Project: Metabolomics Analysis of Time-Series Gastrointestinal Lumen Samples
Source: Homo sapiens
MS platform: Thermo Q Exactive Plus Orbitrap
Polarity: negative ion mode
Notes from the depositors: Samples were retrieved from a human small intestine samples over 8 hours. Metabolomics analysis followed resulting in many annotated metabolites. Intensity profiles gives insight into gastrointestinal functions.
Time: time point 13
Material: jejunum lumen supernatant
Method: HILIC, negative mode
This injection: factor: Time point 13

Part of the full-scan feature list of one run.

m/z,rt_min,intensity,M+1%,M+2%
112.984,7.03,2.4e5,-,-
118.929,7.03,1.8e5,-,-
248.032,7.03,1.6e5,11,-
143.045,7.03,1.3e5,-,-
255.109,7.04,1.9e5,11,-
129.961,7.06,1.9e5,-,-
130.956,7.07,6.6e5,-,-
296.881,7.07,7.9e5,5,21
380.842,7.07,5.4e5,5,28
464.803,7.07,2.7e5,8,37
212.920,7.07,2.5e5,4,16
548.765,7.07,2.1e5,11,50
632.726,7.07,1.4e5,9,52
116.024,7.07,1.0e5,-,-
247.111,7.11,3.3e5,10,4
214.047,7.12,5.7e5,8,8
610.358,7.12,2.6e5,38,8
299.137,7.12,1.9e5,10,7
381.103,7.13,1.7e5,15,6
140.148,7.14,4.7e5,8,-
282.155,7.14,1.3e5,12,-
243.061,7.14,3.4e5,10,-
197.065,7.15,7.6e5,6,2
237.060,7.15,3.9e5,7,2
118.929,7.15,1.3e5,-,-
101.023,7.15,9.7e4,-,-
87.007,7.17,1.4e5,-,-
229.071,7.17,1.4e5,11,-
160.060,7.18,6.0e5,7,-
186.076,7.18,2.3e5,10,-
187.036,7.18,1.9e5,8,33
133.049,7.18,1.5e5,-,-
486.292,7.18,1.5e5,27,-
211.071,7.18,1.2e5,-,-
403.201,7.19,2.5e5,19,-
132.866,7.20,3.1e5,-,-
215.066,7.20,2.2e5,9,-
439.177,7.20,2.1e5,18,33
541.264,7.21,1.2e5,28,-
185.044,7.21,1.6e5,8,-
293.150,7.21,1.2e5,16,-
330.028,7.21,9.8e4,14,-
134.863,7.22,2.2e5,-,-
331.079,7.24,1.0e5,13,-
286.176,7.24,2.1e5,13,-
133.049,7.24,1.3e5,-,-
525.123,7.24,9.5e4,26,-
61.987,7.25,1.5e5,-,-
115.919,7.25,2.5e5,-,-
82.953,7.25,1.1e5,-,-
116.927,7.25,2.6e5,-,-
110.023,7.26,4.7e5,6,-
172.024,7.26,1.4e5,5,-
327.651,7.28,1.1e5,40,-
228.087,7.29,1.2e5,10,-
254.066,7.29,5.4e5,14,-
367.102,7.29,5.1e5,17,-
187.940,7.29,4.4e5,-,-
116.927,7.29,3.1e5,-,-
191.018,7.29,1.2e5,-,-
131.033,7.29,1.2e5,-,-
216.050,7.29,1.1e5,-,-
289.092,7.30,1.5e5,13,19
129.018,7.30,1.1e5,-,-
363.119,7.30,1.0e5,-,-
130.086,7.31,7.0e5,7,-
191.055,7.31,6.0e5,8,-
133.049,7.31,2.7e5,-,-
61.987,7.31,2.0e5,-,-
397.185,7.31,2.0e5,22,-
75.007,7.31,2.0e5,-,-
230.066,7.31,1.8e5,-,-
215.055,7.31,1.6e5,9,-
87.007,7.31,1.5e5,-,-
539.250,7.31,1.2e5,31,-
247.081,7.31,1.0e5,-,-
345.058,7.31,1.0e5,14,37
210.040,7.31,1.7e5,-,-
232.930,7.31,1.4e5,22,-
82.953,7.31,1.5e5,-,-
130.086,7.31,7.1e5,7,-
216.017,7.31,2.0e5,25,-
256.058,7.31,1.8e5,-,-
186.076,7.31,1.6e5,10,-
173.044,7.31,1.5e5,-,-
174.039,7.31,1.5e5,8,-
289.069,7.31,1.3e5,11,32
335.053,7.31,1.2e5,-,-
177.039,7.31,1.2e5,-,-
223.025,7.31,9.3e4,-,-
116.927,7.32,3.7e5,-,-
224.055,7.32,2.4e5,-,-
140.149,7.32,1.2e5,-,-
100.932,7.33,4.4e5,-,-
676.336,7.33,2.2e5,39,12
87.007,7.34,1.6e5,-,-
371.097,7.34,1.3e5,18,-
282.083,7.34,1.2e5,-,-
331.079,7.35,1.2e5,14,32
257.042,7.36,1.6e5,8,31
131.033,7.36,1.5e5,-,-
511.108,7.37,2.1e5,23,-
132.866,7.37,2.4e5,-,-
247.111,7.38,2.9e5,9,4
222.097,7.39,5.3e5,10,-
271.081,7.39,4.6e5,15,-
235.108,7.39,3.6e5,11,-
268.103,7.39,1.1e5,-,-
189.039,7.40,7.6e5,6,-
279.134,7.40,5.4e5,15,-
608.343,7.40,1.3e5,35,-
82.953,7.41,1.2e5,-,-
229.071,7.41,3.8e5,13,-
131.033,7.42,2.8e5,-,-
112.984,7.42,6.9e5,-,-
316.187,7.42,1.2e5,18,-
433.043,7.43,2.8e5,18,-
75.007,7.43,2.3e5,-,-
116.927,7.45,3.1e5,-,-
100.932,7.46,4.3e5,-,-
172.956,7.46,1.5e5,-,-
208.933,7.46,1.2e5,-,-
116.024,7.46,1.1e5,7,-
116.927,7.47,3.0e5,-,-
132.866,7.47,2.4e5,-,-
209.044,7.47,1.2e5,-,-
116.024,7.48,1.1e5,-,-
294.093,7.48,1.0e5,34,-
421.043,7.48,9.8e4,19,-
330.202,7.48,1.3e5,17,-
511.108,7.48,1.3e5,25,-
82.953,7.48,1.2e5,-,-
75.007,7.49,2.4e5,-,-
215.139,7.50,6.1e5,10,-
131.033,7.50,3.1e5,-,-
98.970,7.50,1.1e5,-,-
87.007,7.50,1.4e5,-,-
98.970,7.52,1.2e5,-,-
626.353,7.52,4.1e5,38,8
201.050,7.52,9.7e4,-,-
100.932,7.53,4.7e5,-,-
274.119,7.53,1.3e5,-,-
75.007,7.53,2.2e5,-,-
148.042,7.54,2.8e5,-,-
112.022,7.54,2.3e5,-,-
182.044,7.54,1.2e5,10,-
91.002,7.55,7.1e5,-,-
156.092,7.55,9.6e4,-,-
160.060,7.56,3.5e5,6,-
87.007,7.56,1.7e5,-,-
277.118,7.56,1.4e5,-,-
429.123,7.56,1.3e5,16,-
116.024,7.56,1.2e5,-,-
419.095,7.56,1.2e5,14,31
215.055,7.57,2.8e5,12,-
146.044,7.57,2.5e5,6,-
116.927,7.57,2.5e5,-,-
265.118,7.57,1.4e5,18,-
235.108,7.58,7.5e5,12,-
444.245,7.58,1.1e5,18,-
75.007,7.58,2.7e5,3,-
132.866,7.58,2.0e5,-,-
415.171,7.58,1.1e5,26,-
91.002,7.59,6.9e5,-,-
61.987,7.59,2.0e5,-,-
113.023,7.59,1.5e5,-,-
71.012,7.59,1.2e5,-,-
116.927,7.59,2.4e5,-,-
366.118,7.60,1.6e5,22,-
323.100,7.62,1.8e5,15,27
115.919,7.62,2.3e5,-,-
132.866,7.63,2.2e5,-,-
113.023,7.63,2.2e5,-,-
71.012,7.63,1.7e5,-,-
231.098,7.63,1.6e5,12,-
82.953,7.63,1.5e5,-,-
101.023,7.63,1.4e5,-,-
248.959,7.63,1.0e5,-,-
260.103,7.63,9.3e4,10,-
187.071,7.64,3.4e5,8,-
203.055,7.64,9.8e4,6,-
370.998,7.65,2.1e5,15,8
335.064,7.66,3.9e5,13,-
131.033,7.66,3.9e5,-,-
119.033,7.66,1.1e5,-,-
209.056,7.66,1.5e5,11,10
221.092,7.66,1.4e5,-,-
113.023,7.67,2.5e5,-,-
116.024,7.67,1.2e5,-,-
91.002,7.68,5.9e5,-,-
71.012,7.68,2.1e5,-,-
87.007,7.68,1.7e5,-,-
119.033,7.68,1.1e5,-,-
98.970,7.68,1.1e5,-,-
413.129,7.68,3.4e5,-,-
75.007,7.69,3.2e5,-,-
539.126,7.70,3.4e5,24,8
265.118,7.70,2.1e5,13,-
337.046,7.70,1.7e5,14,-
291.041,7.70,3.1e5,12,-
359.028,7.70,1.3e5,11,-
61.987,7.72,1.8e5,-,-
87.007,7.72,1.7e5,-,-
221.065,7.72,6.0e5,-,-
91.002,7.72,5.9e5,-,-
100.932,7.72,5.3e5,-,-
175.023,7.72,4.8e5,7,1
272.161,7.72,2.5e5,11,-
213.123,7.72,2.3e5,9,-
258.074,7.72,1.9e5,-,-
82.953,7.72,1.6e5,-,-
222.097,7.72,1.3e5,9,-
277.055,7.72,1.2e5,11,-
393.187,7.72,1.0e5,-,-
328.187,7.72,9.7e4,-,-
144.922,7.72,1.5e5,-,-
131.033,7.73,7.8e5,-,-
119.033,7.73,1.4e5,-,-
221.092,7.73,1.3e5,-,-
98.970,7.73,1.2e5,-,-
61.987,7.74,1.7e5,-,-
255.071,7.74,1.3e5,-,-
96.019,7.76,1.2e5,-,-
98.970,7.76,1.2e5,-,-
201.123,7.77,7.8e5,9,-
75.007,7.77,4.9e5,3,-
381.187,7.77,2.3e5,14,-
172.956,7.77,1.6e5,-,-
82.953,7.77,1.5e5,-,-
231.134,7.77,4.0e5,11,-
156.051,7.77,2.4e5,7,-
115.919,7.77,2.2e5,-,-
116.024,7.78,1.2e5,7,-
113.987,7.79,2.0e5,-,-
656.884,7.82,2.0e5,-,-
100.932,7.82,4.1e5,-,-
114.988,7.82,4.1e5,-,-
101.023,7.83,5.9e5,-,-
75.007,7.83,3.1e5,-,-
131.033,7.85,3.5e5,-,-
248.053,7.85,2.6e5,10,-
102.955,7.85,1.1e5,-,-
85.028,7.86,2.6e5,-,-
375.068,7.86,2.6e5,-,-
421.074,7.86,1.9e5,15,-
588.896,7.86,3.9e5,-,-
255.095,7.86,1.5e5,-,-
225.087,7.86,9.7e4,-,-
520.908,7.87,6.6e5,9,-
724.871,7.87,1.8e5,11,-
84.989,7.87,1.4e5,-,-
131.033,7.88,5.9e5,-,-
199.071,7.88,1.3e5,-,-
149.044,7.89,5.7e5,-,-
113.007,7.89,5.6e5,-,-
112.963,7.89,4.7e5,-,-
187.107,7.90,5.9e5,10,-
85.028,7.90,5.5e5,6,-
87.007,7.90,4.7e5,3,13
244.129,7.90,2.9e5,-,-
326.087,7.90,2.6e5,19,-
429.234,7.90,1.8e5,11,-
185.055,7.90,1.5e5,-,-
83.012,7.90,1.4e5,-,-
128.034,7.90,3.1e5,-,-
323.097,7.90,2.5e5,8,-
133.065,7.90,1.1e5,-,-
217.118,7.91,4.8e5,9,-
221.065,7.91,2.1e5,-,-
369.102,7.91,1.4e5,-,-
73.028,7.91,1.4e5,-,-
258.145,7.91,1.1e5,-,-
149.044,7.92,6.6e5,5,-
133.049,7.92,3.4e5,-,-
95.012,7.92,3.1e5,-,-
125.023,7.92,2.2e5,-,-
227.076,7.92,1.6e5,-,-
357.213,7.92,1.1e5,-,-
167.019,7.92,9.4e4,-,-
253.092,7.92,5.4e5,9,-
87.007,7.92,5.0e5,3,18
180.065,7.92,2.5e5,-,-
296.134,7.92,2.2e5,-,-
85.028,7.93,5.5e5,-,-
116.070,7.93,4.7e5,8,-
304.184,7.93,2.3e5,15,-
184.058,7.93,1.7e5,-,-
192.108,7.93,1.5e5,-,-
353.145,7.93,1.0e5,-,-
186.040,7.93,1.0e5,-,-
124.120,7.95,3.8e5,10,-
345.177,7.96,1.3e5,17,-
260.022,7.97,3.6e5,9,5
177.018,7.97,2.1e5,-,-
144.922,7.97,1.3e5,-,-
260.132,7.97,1.3e5,-,-
205.064,7.98,4.1e5,10,4
423.235,7.98,1.7e5,21,-
455.139,7.99,3.9e5,21,-
115.919,7.99,2.0e5,-,-
459.171,7.99,1.4e5,22,-
501.145,7.99,1.1e5,22,-
386.203,7.99,1.0e5,17,-
211.108,8.00,5.9e5,10,-
119.033,8.00,5.5e5,-,-
251.103,8.00,5.3e5,11,-
100.932,8.00,5.3e5,-,-
293.113,8.00,4.7e5,18,-
152.994,8.00,3.0e5,-,-
75.007,8.00,2.5e5,-,-
249.090,8.00,2.2e5,13,-
229.047,8.00,1.9e5,-,-
260.077,8.00,1.8e5,10,-
313.113,8.00,1.5e5,15,-
292.139,8.00,1.2e5,14,-
391.171,8.00,9.7e4,-,-
258.145,8.00,9.5e4,-,-
176.001,8.01,3.6e5,-,-
352.150,8.01,1.8e5,-,-
330.166,8.01,1.6e5,13,-
61.987,8.01,1.1e5,-,-
350.653,8.01,1.0e5,26,-
130.049,8.02,3.1e5,11,-
397.181,8.02,1.4e5,-,-
159.040,8.02,1.1e5,-,-
285.054,8.02,9.6e4,18,-
318.166,8.02,2.8e5,14,-
300.155,8.02,1.7e5,14,-
285.107,8.02,1.5e5,-,-
575.303,8.02,1.1e5,32,-
558.288,8.02,1.1e5,24,-
472.240,8.02,1.1e5,-,-
88.039,8.02,1.1e5,-,-
288.155,8.03,2.9e5,11,-
302.171,8.03,1.5e5,17,-
241.032,8.03,1.4e5,-,-
261.072,8.04,2.0e5,-,-
316.150,8.05,4.1e5,12,-
427.218,8.05,1.4e5,-,-
372.092,8.05,1.3e5,18,-
242.077,8.06,4.5e5,10,-
292.129,8.06,2.5e5,16,-
174.095,8.06,1.7e5,8,-
353.155,8.07,1.2e5,-,-
355.198,8.07,1.0e5,19,-
302.135,8.07,2.3e5,12,-
347.135,8.07,1.5e5,17,-
241.080,8.08,1.1e5,-,-
111.007,8.09,4.0e5,5,-
254.066,8.09,1.6e5,14,-
105.018,8.09,9.7e4,-,-
154.997,8.09,9.3e4,-,-
342.166,8.10,2.4e5,16,-
115.919,8.10,1.5e5,-,-
267.082,8.10,1.3e5,-,-
393.177,8.10,9.3e4,-,-
327.166,8.10,2.6e5,15,-
281.113,8.10,1.7e5,18,-
315.166,8.10,1.1e5,-,-
171.040,8.11,4.0e5,7,-
132.866,8.11,1.5e5,-,-
174.076,8.11,9.7e4,-,-
258.145,8.12,6.4e5,12,-
259.129,8.13,6.6e5,11,-
513.193,8.13,6.5e5,22,-
324.080,8.13,3.1e5,13,-
610.187,8.13,2.1e5,38,-
356.018,8.13,1.0e5,-,-
292.070,8.13,9.7e4,-,-
579.190,8.13,2.9e5,20,-
337.077,8.13,1.4e5,-,-
199.968,8.14,1.7e5,-,-
281.077,8.15,4.2e5,14,-
202.034,8.15,1.6e5,-,-
288.156,8.16,7.8e5,13,-
403.218,8.16,4.0e5,17,-
277.122,8.16,1.0e5,-,-
237.087,8.17,2.5e5,-,-
263.106,8.17,1.4e5,-,-
144.029,8.17,5.0e5,5,-
278.114,8.17,2.8e5,13,-
299.099,8.17,2.2e5,15,-
130.086,8.17,1.9e5,-,-
288.035,8.19,1.4e5,-,-
261.028,8.19,1.1e5,-,-
345.177,8.19,9.7e4,-,-
227.103,8.19,5.0e5,12,-
156.065,8.19,1.0e5,-,-
350.135,8.19,9.5e4,-,-
91.058,8.20,4.8e5,-,-
463.266,8.20,1.9e5,27,-
276.101,8.21,5.2e5,12,6
198.048,8.21,3.3e5,-,-
251.076,8.21,2.0e5,-,-
656.361,8.21,1.9e5,25,-
301.151,8.21,1.4e5,-,-
415.218,8.21,1.3e5,32,-
614.293,8.21,9.4e4,34,-
316.150,8.22,7.9e5,12,-
185.092,8.22,7.3e5,10,-
